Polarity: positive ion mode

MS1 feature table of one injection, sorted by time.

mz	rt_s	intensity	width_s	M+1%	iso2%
493.463	920	2.8e1	4	-	-
562.150	920	2.7e1	4	-	-
113.966	920	2.1e1	8	-	-
590.574	920	1.1e2	3	-	-
611.638	920	3.5e1	6	-	-
641.614	920	2.4e1	5	-	-
526.543	921	1.0e2	7	-	-
545.500	921	2.8e1	4	-	-
548.522	921	1.3e2	4	-	-
608.615	921	1.1e2	4	-	-
498.511	921	6.8e1	10	-	-
470.485	921	4.4e1	2	-	-
576.563	922	1.3e2	5	-	-
141.001	922	1.1e2	12	-	-
468.470	922	4.4e1	6	-	-
533.485	922	4.1e1	3	-	-
623.638	922	3.8e1	4	-	-
675.671	922	3.6e1	4	-	-
158.983	922	2.2e1	3	-	-
496.491	922	9.3e1	11	-	-
532.505	922	7.9e1	2	-	-
589.561	922	5.6e1	6	-	-
1009.507	922	3.4e1	4	-	-
594.603	923	1.2e2	7	-	-
422.367	923	2.3e1	5	-	-
113.019	923	8.5e1	26	-	-
632.624	923	7.3e1	6	-	-
630.598	923	7.3e1	7	-	-
565.562	923	7.2e1	5	-	-
558.517	923	6.8e1	4	-	-
541.204	923	6.0e1	5	-	-
527.530	923	3.8e1	5	-	-
454.443	923	3.1e1	4	-	-
499.527	923	3.0e1	3	-	-
457.366	923	2.7e1	5	-	-
543.546	923	2.0e1	5	-	-
667.179	923	1.7e1	4	-	-
284.911	923	1.5e1	3	-	-
604.589	924	1.1e2	14	-	-
334.313	924	9.4e1	7	-	-
568.576	924	8.9e1	4	-	-
537.527	924	6.5e1	12	-	-
577.560	924	6.4e1	10	-	-
601.538	924	3.3e1	5	-	-
712.663	924	3.2e1	4	-	-
654.665	924	3.1e1	5	-	-
312.266	924	1.6e1	4	-	-
178.996	924	1.5e1	5	-	-
760.754	924	1.5e1	7	-	-
580.580	924	1.2e2	6	-	-
560.529	924	8.0e1	3	-	-
662.676	924	6.7e1	6	-	-
593.592	924	6.2e1	3	-	-
511.516	924	5.3e1	8	-	-
678.687	924	4.9e1	9	-	-
540.210	924	3.6e1	4	-	-
600.170	924	2.9e1	5	-	-
334.319	925	1.1e2	6	28	-
311.267	925	8.3e1	6	-	-
596.620	925	8.1e1	4	-	-
528.554	925	4.6e1	5	-	-
625.629	925	3.9e1	9	-	-
684.639	925	3.9e1	6	-	-
541.556	925	3.9e1	4	-	-
490.440	925	2.8e1	4	-	-
100.961	925	2.3e1	6	-	-
182.965	925	9.6e1	3	-	-
112.520	925	9.1e1	30	-	-
512.524	925	8.9e1	3	-	-
579.581	925	7.2e1	4	-	-
578.196	925	5.2e1	5	-	-
576.555	926	1.3e2	8	-	-
560.520	926	1.0e2	8	-	-
646.634	926	9.4e1	4	-	-
630.613	926	7.7e1	4	-	-
530.482	926	4.5e1	4	-	-
483.480	926	2.5e1	3	-	-
1010.508	926	2.2e1	2	-	-
471.474	926	2.0e1	9	-	-
709.726	926	1.8e1	7	-	-
594.595	926	1.2e2	5	-	-
143.961	926	1.1e2	8	-	-
648.652	926	1.0e2	9	-	-
636.651	926	9.9e1	5	-	-
605.581	926	6.0e1	2	-	-
619.600	926	5.2e1	6	-	-
523.505	926	5.1e1	5	-	-
597.619	926	3.7e1	3	-	-
526.530	927	1.0e2	5	-	-
140.997	927	9.8e1	17	-	-
541.212	927	6.4e1	4	-	-
587.533	927	4.5e1	8	-	-
606.602	927	1.1e2	8	55	-
182.968	927	9.4e1	6	-	-
614.579	927	6.9e1	3	-	-
369.301	928	3.5e1	4	-	-
562.540	928	1.3e2	8	-	-
581.593	928	7.2e1	10	-	-
674.665	928	6.6e1	3	-	-
223.994	928	5.8e1	6	-	-
540.559	929	1.2e2	10	-	-
636.640	929	1.1e2	9	-	-
647.632	929	5.6e1	5	-	-
611.643	929	5.5e1	4	-	-
470.483	929	4.6e1	4	-	-
114.015	929	2.5e1	6	-	-
600.565	929	7.5e1	6	-	-
518.475	929	5.5e1	5	-	-
642.597	929	5.2e1	8	-	-
603.570	929	5.2e1	4	-	-
100.011	929	4.9e1	4	-	-
540.549	930	1.3e2	8	-	-
184.991	930	1.2e2	19	-	-
534.503	930	9.4e1	4	-	-
334.320	930	6.8e1	5	-	-
656.613	930	5.1e1	7	-	-
1011.547	930	1.7e1	6	-	-
546.511	930	7.5e1	4	-	-
1009.521	930	3.7e1	7	-	-
433.240	930	3.7e1	6	-	-
473.232	930	3.4e1	5	-	-
513.529	930	3.0e1	5	-	-
613.535	930	2.5e1	4	-	-
565.565	931	9.0e1	5	-	-
621.619	931	6.8e1	8	-	-
649.665	931	5.4e1	5	-	-
243.890	931	4.2e1	3	-	-
500.496	931	2.5e1	4	-	-
520.492	932	9.2e1	12	-	-
539.200	932	7.6e1	3	-	-
644.612	932	6.8e1	5	57	-
694.693	932	4.7e1	5	-	-
746.748	932	2.7e1	3	-	-
454.447	932	2.5e1	3	-	-
710.715	932	2.0e1	7	-	-
452.422	932	1.9e1	4	-	-
141.988	932	1.0e2	14	-	-
549.528	932	6.5e1	4	-	-
690.700	932	5.7e1	5	-	-
144.982	932	5.5e1	5	-	-
561.525	932	5.2e1	6	-	-
663.661	932	4.6e1	4	-	-
540.196	932	3.2e1	5	-	-
593.598	933	7.4e1	3	-	-
551.546	933	7.3e1	4	-	-
523.508	933	5.9e1	6	-	-
468.463	933	4.2e1	7	-	-
622.636	933	1.1e2	8	-	-
182.972	933	8.5e1	17	-	-
448.260	933	4.8e1	5	-	-
511.509	933	4.6e1	4	-	-
514.536	933	4.1e1	8	-	-
365.113	933	3.7e1	9	-	-
138.976	933	2.4e1	4	-	-
522.511	934	1.2e2	27	42	-
605.598	934	6.1e1	2	-	-
617.594	934	5.7e1	8	-	-
692.708	934	5.0e1	3	-	-
527.545	934	4.9e1	5	-	-
607.199	934	2.5e1	4	-	-
712.673	934	2.4e1	4	-	-
137.969	934	1.9e1	4	-	-
709.120	934	1.3e1	3	-	-
735.703	934	1.3e1	5	-	-
506.479	934	6.7e1	12	-	-
243.896	934	3.9e1	3	-	-
744.739	934	3.5e1	7	-	-
487.362	934	2.3e1	5	-	-
565.559	935	8.3e1	5	-	-
529.262	935	8.3e1	6	-	-
633.620	935	5.8e1	9	-	-
224.000	935	5.3e1	3	-	-
593.285	935	3.9e1	3	-	-
146.986	935	3.8e1	5	-	-
627.162	935	2.5e1	5	-	-
534.513	936	1.2e2	9	-	-
579.578	936	9.2e1	8	-	-
662.668	936	8.6e1	11	-	-
494.479	936	7.3e1	15	-	-
642.591	936	6.6e1	5	-	-
492.462	936	4.9e1	5	-	-
510.513	936	1.2e2	10	-	-
143.964	936	1.1e2	6	-	-
644.627	936	8.9e1	5	-	-
520.498	936	8.7e1	5	-	-
532.488	936	7.4e1	9	-	-
482.476	936	7.0e1	7	-	-
484.486	936	5.3e1	2	-	-
631.596	936	4.1e1	3	-	-
701.683	936	3.5e1	4	-	-
498.506	937	8.0e1	11	-	-
100.012	937	4.1e1	11	-	-
698.673	937	3.9e1	7	-	-
722.704	937	2.9e1	5	-	-
284.927	937	2.1e1	3	-	-
596.620	937	1.0e2	5	-	-
529.452	937	1.2e1	5	-	-
634.638	938	1.2e2	12	-	-
650.661	938	9.9e1	8	-	-
672.655	938	7.4e1	10	-	-
